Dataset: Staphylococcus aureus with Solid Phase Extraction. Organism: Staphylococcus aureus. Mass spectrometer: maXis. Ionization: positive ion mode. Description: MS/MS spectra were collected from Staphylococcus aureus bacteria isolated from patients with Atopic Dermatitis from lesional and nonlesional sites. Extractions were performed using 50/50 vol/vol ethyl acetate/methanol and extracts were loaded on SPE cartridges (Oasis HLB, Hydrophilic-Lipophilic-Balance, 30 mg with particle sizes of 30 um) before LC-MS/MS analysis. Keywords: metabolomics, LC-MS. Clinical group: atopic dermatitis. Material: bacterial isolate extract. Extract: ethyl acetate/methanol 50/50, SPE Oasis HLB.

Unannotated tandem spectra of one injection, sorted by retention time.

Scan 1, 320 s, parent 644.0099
> 30 %: 317.2680; 644.0175. 10–30 %: 218.1493; 437.1776; 453.1441; 552.8168; 582.9646; 621.0414; 641.9767. ≤ 10 %: 243.8932; 327.2726.

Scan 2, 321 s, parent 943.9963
> 30 %: 943.9953. 10–30 %: 170.0256. ≤ 10 %: 240.1441; 274.9216; 283.1034; 316.1197; 326.8595; 352.0450; 429.1346; 429.9501; 494.7018; 661.0861; 848.2971; 886.1079; 922.7831; 922.9686.

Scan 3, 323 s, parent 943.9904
> 30 %: 943.9933. 10–30 %: 738.0413. ≤ 10 %: 177.0612; 187.0716; 577.7539; 805.5087; 868.7886; 885.9081; 900.9895.

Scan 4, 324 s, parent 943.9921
> 30 %: 943.9835. 10–30 %: 337.0101; 414.2021; 485.0519; 545.1453; 695.9235; 942.2654. ≤ 10 %: 553.0857; 585.1899; 794.1329.

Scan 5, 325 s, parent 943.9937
> 30 %: 944.0026. 10–30 %: 318.9263; 389.0398; 391.0883; 496.2053. ≤ 10 %: 454.9457; 527.9437; 729.2499; 740.4115; 773.1960; 860.8398; 885.1478; 885.3528; 897.3539; 924.7685.

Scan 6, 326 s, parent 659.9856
> 30 %: 266.1432; 277.1418; 299.2580; 317.2655; 318.2699; 326.1151; 341.0429; 360.2304; 365.1068; 536.2466; 585.7726. 10–30 %: 317.2323; 405.2170; 447.4268; 481.1919; 501.2848; 544.9517; 619.5104; 657.3646; 659.9891.

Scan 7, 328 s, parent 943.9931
> 30 %: 943.9915. 10–30 %: 262.9087; 817.3649; 827.0074. ≤ 10 %: 423.2407; 759.6599; 761.4453; 769.0119; 863.0109.

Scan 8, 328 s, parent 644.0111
> 30 %: 299.2547; 317.2652; 644.0195. 10–30 %: 95.0847; 143.0811; 164.0586; 198.9691; 316.9145; 318.1568; 318.2639; 333.0761; 333.2274; 343.1138; 391.0350; 491.8150; 527.2839; 577.8391; 602.9042; 603.1788; 616.1641. ≤ 10 %: 207.2144; 320.9879.

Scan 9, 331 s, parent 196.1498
> 30 %: 168.0709; 170.9642; 170.9760; 173.1365. 10–30 %: 155.1184; 174.9695; 179.1066.

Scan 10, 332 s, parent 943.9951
> 30 %: 943.9851. 10–30 %: 172.9873; 275.1284; 300.0349; 300.1593; 313.1729; 316.8758; 329.1738; 420.2474; 454.9101; 664.0938; 881.8044; 881.9498; 902.9878. ≤ 10 %: 487.9129; 502.1950; 704.9412; 770.2373; 927.9777.

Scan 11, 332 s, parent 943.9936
> 30 %: 943.9907. 10–30 %: 300.1236; 359.2033; 437.1903; 442.1349; 654.7467; 730.1425; 750.2584; 786.6602; 798.0469. ≤ 10 %: 627.7242; 648.7205; 696.9809; 832.9509; 884.2803.

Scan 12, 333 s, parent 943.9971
> 30 %: 943.9966. 10–30 %: 269.0998; 284.0507; 286.1237; 357.0344; 406.9642; 518.7198; 612.7975. ≤ 10 %: 152.1244; 237.9496; 337.2355; 423.1758; 437.2033; 621.9868; 675.9285; 720.9801; 750.9695.

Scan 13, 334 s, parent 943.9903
> 30 %: 943.9924. 10–30 %: 323.1496. ≤ 10 %: 195.0328; 229.9271; 233.0320; 292.9003; 389.7541; 486.9440; 494.2465; 647.2552; 659.1533; 727.0731; 757.0545; 911.4730; 924.3817; 942.3366.

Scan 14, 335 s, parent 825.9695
> 30 %: 693.9462; 825.9811. 10–30 %: 131.0300; 191.9563; 245.8967; 247.8945; 255.0595; 272.9493; 307.8962; 355.9572; 391.9268; 419.9313; 431.1820; 436.9305; 467.9305; 469.9091; 498.2479; 581.9543; 582.8496; 695.9384; 712.6056; 753.8012. ≤ 10 %: 173.0004; 452.9169; 479.1554; 673.9279; 695.8445; 741.0452.

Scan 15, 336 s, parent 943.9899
> 30 %: 943.9910. 10–30 %: 493.1470; 517.2065; 657.1426; 749.0583; 759.9738. ≤ 10 %: 293.2135; 380.8024; 435.2438; 527.2895; 576.1505; 607.9407; 611.5350; 618.2253; 645.1088; 825.0816; 901.9927.

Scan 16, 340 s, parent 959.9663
> 30 %: 959.9732. 10–30 %: 250.9105; 276.1368; 333.2032; 445.9229; 565.9553; 726.9315; 742.3192; 764.8479; 781.4316; 825.8696; 879.8602; 901.8381; 957.9877. ≤ 10 %: 546.9766; 661.9165.

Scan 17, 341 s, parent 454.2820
> 30 %: 255.2247; 256.2253; 454.2852. 10–30 %: 121.0967; 164.1185; 218.0303; 255.1884; 274.9321; 317.1915; 326.2178; 334.8527; 336.1198; 374.3115; 393.9698; 398.1247; 407.1598; 415.2709. ≤ 10 %: 299.2464; 357.1465; 394.0929; 410.8368.

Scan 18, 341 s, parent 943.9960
> 30 %: 943.9875. 10–30 %: 318.9165; 357.8991; 462.1427; 900.9865. ≤ 10 %: 249.1315; 276.1182; 488.1923; 566.2513; 604.9914; 723.3541; 808.9758; 901.0236; 901.9921; 906.8370; 919.2087; 928.2757.

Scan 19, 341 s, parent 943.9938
> 30 %: 943.9893. 10–30 %: 266.1429; 867.1162. ≤ 10 %: 358.1267; 369.9856; 465.2195; 467.0953; 635.0537; 657.9969; 797.9432; 890.9866; 902.0219; 904.0624; 910.9907.

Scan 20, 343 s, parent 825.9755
> 30 %: 124.9716; 127.0698; 173.0096; 198.9686; 229.9223; 229.9555; 247.8933; 265.8936; 266.1680; 281.0561; 299.0487; 317.0431; 317.0630; 327.2321; 338.8741; 357.8983; 360.1405; 395.0556; 400.2044; 443.0648; 443.0949; 449.9078; 479.1181; 480.0826; 567.0079; 601.9620; 693.9632; 764.7269.

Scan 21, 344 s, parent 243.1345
> 30 %: 243.1365. 10–30 %: 143.0775; 158.9697; 202.0491. ≤ 10 %: 226.1571.

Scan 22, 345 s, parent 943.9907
> 30 %: 944.0019. 10–30 %: 291.0695. ≤ 10 %: 176.0346; 183.0289; 237.1375; 282.8419; 320.2439; 327.2055; 358.9988; 377.0185; 518.3149; 540.3007; 599.0131; 677.3758; 731.1416; 751.9449; 791.3630; 814.3636; 856.1089.

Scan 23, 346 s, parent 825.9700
> 30 %: 825.9659. 10–30 %: 177.0416; 245.9044; 266.8708; 290.9427; 318.0592; 357.8988; 365.9636; 433.1405; 438.0071; 439.2149; 463.2220; 469.9297; 579.1053; 579.3514; 694.9457; 718.1680; 764.9388; 778.8745. ≤ 10 %: 340.3620; 421.2934; 451.9060; 581.8853; 583.0160; 796.4865.

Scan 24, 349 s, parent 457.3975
> 30 %: 457.3985. 10–30 %: 112.0739; 355.3333; 398.3250. ≤ 10 %: 158.0653; 158.0827; 159.0862; 260.8807; 272.1202; 299.2592; 338.2972; 390.2189; 399.3348; 400.3300; 420.1848.

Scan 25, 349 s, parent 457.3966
> 30 %: 457.3946. 10–30 %: 398.3317. ≤ 10 %: 116.0511; 158.0820; 168.1417; 216.8706; 234.1774; 253.1185; 255.1931; 265.2485; 282.2649; 380.3092; 381.3156; 393.3657; 399.3222; 400.3418; 454.6929; 455.1783.

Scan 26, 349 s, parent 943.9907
> 30 %: 943.9968. 10–30 %: 213.1115; 586.7321; 754.9955. ≤ 10 %: 250.8898; 264.1357; 282.9562; 446.7751; 527.2997; 654.9953; 732.5916; 748.7160; 765.8271; 785.4202; 817.3880.

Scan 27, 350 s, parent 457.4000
> 30 %: 457.3956. 10–30 %: 398.3200. ≤ 10 %: 158.0797; 175.1424; 265.2467; 340.7019; 380.2944; 381.3199.

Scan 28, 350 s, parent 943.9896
> 30 %: 943.9813. 10–30 %: 221.0779; 252.0894; 256.9681; 264.0743; 274.0295; 286.9821; 356.8972; 468.2922; 481.9003; 482.9500; 595.2895; 791.3907; 824.8370; 901.9849. ≤ 10 %: 420.3286; 710.7723; 742.6223.

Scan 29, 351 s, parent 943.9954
> 30 %: 221.0817; 316.2237; 449.7671; 455.8848; 479.3732; 566.0519; 926.0077.

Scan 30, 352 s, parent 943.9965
> 30 %: 943.9929. 10–30 %: 199.0906; 233.0358; 863.0322; 881.0164. ≤ 10 %: 525.0905; 642.8099; 678.9256; 899.9649; 907.0167.
